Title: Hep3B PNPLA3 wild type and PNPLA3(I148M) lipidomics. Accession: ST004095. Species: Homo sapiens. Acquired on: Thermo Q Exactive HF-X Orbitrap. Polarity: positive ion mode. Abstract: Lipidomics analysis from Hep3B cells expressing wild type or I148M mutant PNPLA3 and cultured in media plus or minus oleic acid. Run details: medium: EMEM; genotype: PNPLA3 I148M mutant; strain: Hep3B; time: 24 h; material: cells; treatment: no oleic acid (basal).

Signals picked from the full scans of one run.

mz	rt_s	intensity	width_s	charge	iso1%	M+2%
217.1045	53	1.8e7	8	1	8	1
258.1099	53	9.3e6	6	1	10	3
261.1306	53	7.3e6	8	1	11	1
215.1253	56	1.2e7	7	1	10	-
273.1670	57	1.4e7	6	1	13	2
229.1409	57	6.9e6	7	1	10	-
261.1096	61	7.0e6	8	1	14	-
437.1930	67	8.4e6	10	1	29	5
415.2111	68	5.1e7	10	1	28	5
460.2688	68	5.1e7	10	1	28	5
432.2377	68	2.9e7	10	1	27	5
459.2485	68	1.6e7	10	1	27	5
453.1670	70	6.9e6	10	1	27	-
337.1043	73	9.7e6	8	1	22	3
393.3289	84	2.2e7	6	2	54	-
365.1356	90	1.0e7	10	1	23	3
496.3393	155	1.2e8	10	1	28	5
454.2924	157	1.6e7	7	1	24	4
529.3989	163	1.6e8	10	1	29	5
464.3578	163	1.6e7	14	1	25	5
522.3553	164	2.3e7	11	1	30	5
528.3928	164	1.0e7	10	-	-	-
551.3806	164	7.7e6	9	1	31	6
487.3520	166	1.4e7	6	1	27	5
524.3709	240	1.2e8	12	1	30	6
482.3239	243	3.2e7	8	1	26	5
436.3415	346	1.3e7	14	1	28	5
391.2838	347	5.8e7	11	1	26	4
413.2657	347	4.4e7	12	1	27	4
803.5425	347	3.1e7	12	1	54	16
429.2398	347	1.7e7	12	1	25	6
454.2923	347	1.2e7	12	1	29	5
701.6189	371	2.2e7	31	1	48	20
723.6008	371	7.0e6	19	1	49	13
745.6565	371	6.9e6	26	-	-	-
681.6504	376	1.0e7	25	1	48	12
745.6565	391	7.2e6	41	-	-	-
723.6008	391	7.1e6	63	1	51	-
681.6503	394	1.0e7	75	-	-	-
701.6189	429	2.8e7	75	1	48	-
884.5433	450	3.0e7	5	1	54	17
385.2734	450	1.8e7	5	1	27	4
752.5223	511	2.2e7	13	1	47	12
778.5378	527	3.2e7	39	1	50	-
812.5431	527	8.2e6	7	1	49	16
736.4907	529	7.0e6	7	1	47	12
385.2733	536	1.5e7	14	1	28	5
838.5589	537	3.7e7	11	1	51	14
339.2891	537	1.7e7	11	1	22	3
821.5321	537	1.0e7	11	1	44	15
675.5433	537	7.8e7	10	1	41	10
678.5065	551	1.4e8	13	1	40	10
700.4884	551	1.1e7	12	1	37	-
701.5589	554	1.6e8	11	1	43	11
723.5407	554	1.2e7	9	1	41	11
736.4906	555	8.3e6	6	1	46	14
854.5687	559	1.1e7	12	1	51	18
766.5375	559	1.3e7	13	1	47	-
804.5531	560	3.2e7	20	1	51	-
762.5062	566	1.8e7	7	1	46	14
900.5590	566	1.2e7	6	1	50	16
623.5028	566	8.4e6	6	1	49	11
704.5220	568	1.8e8	23	1	43	10
726.5040	568	1.2e7	23	1	42	-
792.5532	568	1.2e7	14	1	48	16
754.5375	569	8.9e7	13	1	47	12
808.5115	576	1.5e7	8	1	50	15
712.4906	578	9.8e6	7	1	44	12
830.5689	579	1.3e7	17	1	55	-
752.5197	582	1.2e7	30	1	48	-
834.5272	582	7.0e6	11	1	64	20
730.5377	585	1.9e8	25	1	44	11
876.5591	586	6.2e7	6	1	50	17
599.5030	586	5.5e7	6	1	44	11
859.5325	586	2.2e7	6	1	49	16
728.5222	586	1.1e7	15	1	47	-
738.5061	587	4.1e7	8	1	46	13
689.5588	588	1.2e8	11	1	43	11
902.5747	592	5.4e7	10	1	52	16
625.5187	592	4.1e7	10	1	44	12
885.5482	592	1.6e7	10	1	56	18
856.5846	592	9.3e6	17	1	55	19
784.5118	597	2.2e7	8	1	47	11
734.4963	597	1.7e7	13	1	43	11
792.5532	597	1.2e7	14	1	47	16
778.5354	597	8.0e6	14	1	47	-
692.5222	602	6.3e7	11	1	44	10
714.5055	602	1.4e7	8	1	44	-
818.5688	604	9.5e6	12	1	50	15
810.5272	605	1.1e7	9	1	54	15
780.5533	607	9.3e8	12	1	50	14
802.5349	607	4.3e7	12	1	52	-
1560.1001	607	9.7e6	8	1	100	53
760.5125	609	1.1e7	10	1	48	12
1024.6772	610	3.3e7	8	1	58	20
828.5510	613	9.2e6	15	1	58	-
806.5688	613	2.3e8	15	1	52	16
738.5065	617	1.8e8	8	1	46	13
597.4874	617	8.7e6	8	1	45	-
768.5535	620	3.7e7	13	1	50	-
756.5534	621	1.3e8	23	1	47	14
718.5377	621	1.1e8	27	1	43	11
878.5745	621	9.6e6	6	1	55	18
764.5220	622	1.9e8	9	1	48	13
601.5186	622	1.2e7	6	1	46	11
623.5028	622	8.8e6	8	1	45	-
902.5747	626	2.0e7	6	1	49	-
625.5187	626	1.5e7	6	1	48	-
667.6132	627	9.6e6	15	1	45	-
685.6238	629	4.7e7	15	1	51	13
794.5690	629	4.6e7	12	1	48	14
339.2891	629	2.6e7	15	1	24	4
792.5749	629	2.0e7	12	1	47	-
904.5885	629	9.0e6	9	1	49	16
775.5477	629	7.1e6	12	1	50	-
665.6552	629	1.1e7	13	1	43	10
714.5061	629	7.2e6	8	1	46	-
750.5644	630	7.1e6	9	1	48	12
744.5533	632	8.3e7	25	1	44	12
786.5275	635	1.2e7	13	1	57	18
890.5747	635	1.1e7	6	1	60	15
725.5562	636	3.8e7	15	1	44	11
752.5214	636	2.2e7	9	1	45	-
613.5187	636	1.1e7	6	1	42	9
741.5266	636	7.6e6	17	-	-	-
703.5743	637	1.3e9	11	1	44	11
1406.1415	637	1.7e7	8	1	80	38
698.1508	637	7.4e6	9	-	-	-
709.0610	637	7.3e6	9	-	-	-
810.5282	638	8.9e6	10	1	54	-
570.5468	641	4.7e7	8	1	37	10
759.5874	641	3.1e7	7	1	43	12
703.5018	641	8.5e6	11	1	41	-
518.4929	642	7.4e6	5	1	45	-
770.5689	643	3.9e7	12	1	52	15
685.6239	643	2.5e7	14	1	55	14
1509.1371	643	8.6e6	6	1	89	45
806.5690	645	7.8e8	11	1	52	15
828.5508	645	3.4e7	8	1	51	17
1612.1314	645	1.1e7	5	1	109	55
1512.0991	647	1.5e7	9	1	103	46
738.6464	649	1.5e8	11	1	45	11
369.3513	649	1.5e7	6	1	31	-
706.5378	651	9.4e8	11	1	43	11
832.5844	651	1.7e8	12	1	55	16
728.5197	651	5.3e7	9	1	45	-
1412.0681	651	2.0e7	7	1	89	36
1470.0517	654	1.3e7	5	1	90	49
1438.0833	654	1.2e7	12	-	-	-
764.5219	655	4.8e8	6	1	48	13
623.5028	655	1.9e7	5	1	52	13
700.5724	655	1.9e7	5	1	41	12
1528.0371	655	1.5e7	4	1	90	48
682.5605	655	8.0e6	4	1	53	-
729.5901	657	4.4e7	9	1	41	12
794.5691	657	1.9e7	10	1	52	-
1496.0683	657	1.8e7	7	1	90	47
1439.0873	657	1.0e7	12	1	48	20
754.5355	659	2.4e7	22	1	48	-
790.5374	660	1.9e8	10	1	52	15
1464.0991	660	4.7e7	9	1	87	46
732.5533	661	2.1e9	21	1	45	12
1522.0835	661	1.8e7	7	1	94	51
651.5347	662	1.4e7	6	1	56	14
928.5903	663	2.1e7	5	1	51	25
1490.1154	664	1.5e7	24	1	88	48
796.5841	665	8.0e6	17	-	-	-
804.5502	666	1.1e7	14	1	75	-
782.4833	666	9.5e6	11	1	54	-
786.5796	666	7.4e6	11	-	-	-
782.5027	667	7.2e6	8	1	57	-
1514.1151	668	4.2e7	12	1	88	60
1564.1308	668	1.9e7	9	1	109	68
782.5688	668	1.5e9	12	1	50	14
1517.1264	668	9.9e6	11	-	-	-
752.5224	668	8.4e6	8	1	49	-
854.5752	668	7.0e6	7	1	64	-
577.5190	669	1.1e7	6	1	42	-
690.5066	671	4.9e7	9	1	45	11
1540.1308	672	1.8e7	15	1	93	-
880.5899	672	1.2e7	10	1	49	16
603.5343	672	1.1e7	11	1	51	-
1590.1474	672	8.2e6	11	1	85	46
808.5845	675	4.3e8	12	1	53	15
836.5431	675	1.1e8	8	1	53	16
651.5344	675	8.0e6	8	1	48	-
1472.0684	676	1.4e7	10	1	99	49
716.5221	677	6.1e7	9	1	48	12
705.5900	677	5.8e7	10	1	44	11
740.5219	678	5.5e8	7	1	46	12
599.5029	678	3.0e7	7	1	43	10
1480.0368	678	1.8e7	5	1	86	47
1498.0841	679	1.8e7	7	1	96	54
1506.0525	680	1.2e7	6	1	84	37
762.5276	682	4.6e7	26	1	47	13
761.5783	682	3.2e7	17	-	-	-
1517.1348	682	1.6e7	13	1	49	23
1645.1263	683	9.9e6	7	1	97	47
1791.1464	683	7.2e6	5	1	135	67
758.5691	684	1.3e9	18	1	47	13
904.5902	684	2.6e8	7	1	53	17
627.5342	684	2.1e8	7	1	48	11
887.5637	684	8.3e7	7	1	54	17
1653.0953	685	2.0e7	7	1	96	59
766.5373	686	4.5e8	10	1	49	13
577.5187	686	2.4e7	13	-	-	-
625.5186	686	2.3e7	10	1	45	-
1516.1317	686	1.7e7	14	-	-	-
1524.0998	686	1.6e7	12	1	96	48
1532.0685	686	1.0e7	9	1	97	55
578.5222	689	1.1e7	13	-	-	-
1542.1453	689	1.1e7	16	1	97	49
930.6061	689	6.9e6	6	1	67	-
792.5521	690	3.5e7	8	1	56	17
788.5440	690	1.5e7	12	1	54	-
780.5509	691	1.8e7	21	1	48	-
575.5029	692	1.0e7	7	1	40	-
716.5221	693	1.2e8	9	1	47	11
663.4533	694	1.7e7	15	1	47	15
680.4795	694	8.4e6	16	1	53	-
717.5890	695	2.5e7	13	1	44	13
770.5691	695	1.4e7	13	1	50	-
812.5429	697	1.4e8	9	1	48	14
742.5376	699	1.9e8	9	1	44	12
820.5846	699	1.5e7	11	1	62	-
601.5185	699	1.1e7	9	1	41	-
796.5843	700	2.0e7	12	1	52	14
748.5273	701	1.8e7	8	1	55	16
838.5586	703	4.0e7	9	1	50	17
720.5535	703	1.5e8	11	1	45	11
774.5429	705	8.4e6	9	1	41	-
778.5378	706	1.9e7	7	1	47	-
775.5947	706	1.6e7	17	1	43	13
753.6130	707	8.3e8	11	1	46	12
752.6067	707	5.2e7	12	-	-	-
1506.2208	707	7.0e6	9	1	89	38
834.6000	708	3.8e7	16	1	53	17
754.5364	708	1.2e7	13	1	42	-
1537.1919	710	7.0e6	11	1	102	49
788.5431	711	3.2e7	11	1	52	13
784.5846	711	6.1e8	16	1	48	14
1531.1513	711	7.1e6	9	1	49	18
808.5844	712	1.5e8	15	1	54	-
746.5692	713	5.5e8	17	1	47	12
711.5659	715	1.9e7	8	1	46	11
810.5995	717	1.9e8	20	1	50	14
772.5846	718	1.6e8	36	1	48	13
742.5378	718	4.8e7	10	1	45	13
704.5220	720	1.9e7	10	1	40	-
889.5791	720	8.5e6	7	1	46	15
766.5378	721	2.1e8	8	1	49	-
906.6060	721	2.3e7	6	1	57	20
629.5499	721	2.0e7	7	1	49	14
625.5187	721	8.5e6	9	1	55	-
792.5530	723	1.6e7	13	1	50	-
768.5512	723	8.2e7	11	1	45	12
730.5377	726	3.9e7	10	1	44	-
796.5844	727	6.3e7	16	1	52	-
724.5272	727	2.7e7	7	1	45	12
822.6000	727	1.8e7	18	1	50	16
754.5376	730	1.1e8	8	1	50	-
520.5086	730	5.0e7	7	1	36	7
538.5191	730	4.3e7	7	1	36	7
780.5525	730	2.1e7	12	1	49	-
560.5009	730	1.6e7	8	1	38	7
750.5430	731	2.1e7	9	1	51	12
814.5586	736	7.2e7	10	1	47	13
776.5442	736	1.4e7	12	1	47	13
838.5583	736	1.0e7	10	1	52	21
685.6237	738	7.5e6	34	1	54	-
798.5998	741	3.8e7	16	1	52	13
701.6185	741	1.5e7	30	1	44	-
730.5380	745	1.3e7	8	-	-	-
794.6054	745	1.1e7	12	1	51	-
860.6158	747	2.6e7	7	1	51	-
932.6220	747	7.6e6	6	1	54	17
731.6060	748	1.6e8	8	1	46	11
834.6002	749	1.5e8	7	1	54	-
756.5514	749	2.2e7	8	1	48	-
742.5379	749	1.7e7	7	1	49	14
836.6145	750	1.1e8	8	1	51	14
795.5699	750	8.1e6	23	-	-	-
734.5690	752	1.1e9	7	1	45	11
1468.1306	752	1.6e7	5	1	71	44
906.6059	752	1.4e7	6	1	63	19
629.5499	752	1.2e7	6	1	42	10
1494.1463	753	3.8e7	8	1	91	48
862.6306	753	1.5e7	15	1	60	-
818.5687	754	7.7e6	9	1	52	-
766.7571	755	6.9e6	13	-	-	-
760.5847	758	2.9e9	17	1	47	13
792.5530	758	1.5e8	7	1	49	15
1520.1624	758	9.3e7	12	1	93	50
1552.1312	758	1.8e7	7	1	99	59
754.4863	759	7.5e6	12	-	-	-
760.6666	761	2.0e7	17	1	46	12
764.5959	761	1.2e7	16	1	16	-
1546.1779	762	3.1e7	14	1	92	53
840.5746	765	1.1e7	10	1	60	16
786.6002	767	8.5e8	19	1	49	13
605.5504	767	7.0e6	6	1	39	-
1478.1149	768	1.4e7	9	1	94	47
808.5821	768	1.1e7	17	1	52	-
757.6214	768	1.1e7	14	1	47	-
820.5848	768	1.0e7	9	-	-	-
718.5377	768	2.4e8	9	1	45	11
577.5188	768	1.9e7	9	1	40	14
1504.1308	770	1.6e7	11	1	90	47
983.8743	771	3.5e7	7	1	69	-
1530.1424	772	9.1e6	17	1	84	47
836.6157	773	4.9e7	24	1	51	17
744.5535	774	3.6e8	10	1	46	13
1488.0998	774	9.3e6	7	1	97	44
766.5355	774	7.4e6	8	1	53	-
603.5342	774	2.4e7	10	1	47	-
810.6001	777	3.8e8	16	1	51	-
1512.1004	777	9.8e6	6	1	91	52
1554.1465	779	8.9e6	16	1	84	46
985.8814	779	8.7e6	10	-	-	-
1528.1310	781	1.4e7	11	1	104	-
1536.0998	781	7.9e7	7	1	94	48
1578.1474	781	7.5e6	10	1	103	-
768.5534	782	1.2e9	9	1	49	13
627.5342	782	6.1e7	8	1	45	11
790.5602	783	8.0e7	16	-	-	-
1558.1016	783	1.2e7	8	1	90	50
791.5638	786	3.8e7	15	1	27	7
794.5679	787	7.7e7	8	1	51	13
605.5500	787	1.4e7	14	-	-	-
658.5399	788	1.0e7	11	-	-	-
684.5555	789	1.2e7	8	1	50	12
809.5859	794	1.3e7	25	-	-	-
603.5341	795	1.5e7	7	1	46	-
766.5353	795	7.1e6	9	1	40	-
744.5535	796	2.1e8	8	1	46	13
758.2217	801	9.6e6	15	1	74	59
808.5823	803	2.5e7	25	-	-	-
756.5533	804	9.2e6	10	1	46	-
776.5589	805	1.6e7	7	1	48	14
563.4643	808	8.3e6	6	1	34	8
748.5849	815	5.7e7	17	1	52	12
639.4955	816	1.6e7	6	1	46	10
634.5402	816	1.4e7	6	1	46	9
589.4799	816	9.6e6	11	1	37	-
820.5840	816	8.2e6	7	1	60	-
800.6160	817	6.7e7	20	1	51	-
718.5739	817	9.8e6	17	1	51	-
665.5113	817	8.6e6	10	1	49	16
758.5692	818	1.6e7	13	1	52	-
660.5559	818	1.3e7	8	1	51	11
794.5689	818	2.0e7	9	1	45	-
802.6223	820	9.9e6	18	-	-	-
770.5693	821	9.4e7	8	1	51	13
774.6005	822	2.0e8	20	1	49	12
812.6159	822	1.4e8	17	1	52	14
838.6313	822	4.4e7	20	1	50	15
732.5534	822	4.2e7	12	1	46	-
796.5826	822	2.1e7	17	1	48	-
744.5899	822	1.1e7	20	1	50	-
834.5979	822	1.0e7	18	1	58	-
822.5978	826	7.6e6	19	1	56	-
752.5587	830	2.8e7	8	1	48	13
782.5684	833	1.8e7	10	1	51	-
548.5399	835	1.0e7	6	1	37	-
566.5504	835	9.1e6	6	1	43	9
588.5323	835	7.9e6	7	1	38	7
615.4956	836	1.3e7	6	1	41	8
610.5404	836	7.2e6	6	1	45	12
641.5112	838	8.5e6	8	1	41	11
747.6084	840	8.2e6	28	-	-	-
746.6052	845	1.6e7	28	-	-	-
796.5848	848	4.9e7	7	1	49	14
770.5693	851	6.1e7	7	1	48	-
785.6528	858	2.2e7	13	1	47	13
610.5396	858	1.1e7	5	1	35	8
759.6372	859	6.3e7	15	1	47	13
822.5998	860	3.7e7	7	1	55	15
864.6470	860	1.7e7	20	1	59	15
784.5832	862	1.6e7	20	1	46	-
836.6138	862	1.1e7	13	1	52	-
720.5534	862	7.3e6	7	1	46	14
762.6003	863	2.3e8	16	1	48	13
814.6314	863	1.7e8	18	1	53	15
772.5846	864	4.5e7	9	1	47	-
811.6680	866	6.3e7	14	1	52	14
746.5691	868	3.2e8	8	1	46	12
768.5513	868	1.0e7	10	1	51	-
605.5499	869	2.2e7	8	1	39	10
1534.1778	869	9.2e6	9	1	99	46
1492.1307	869	9.0e6	6	1	92	45
788.6159	872	6.8e8	22	1	48	13
832.2400	874	1.7e7	13	-	-	-
810.5979	875	4.0e7	27	1	52	-
833.2405	875	1.4e7	11	1	81	42
565.5664	880	6.9e6	20	1	45	11
818.5920	881	8.1e6	16	1	49	15
785.6531	882	4.2e7	14	1	48	13
796.5845	882	3.3e7	7	1	58	17
838.6314	889	1.1e7	19	1	51	-
1134.7875	896	1.5e7	6	1	68	26
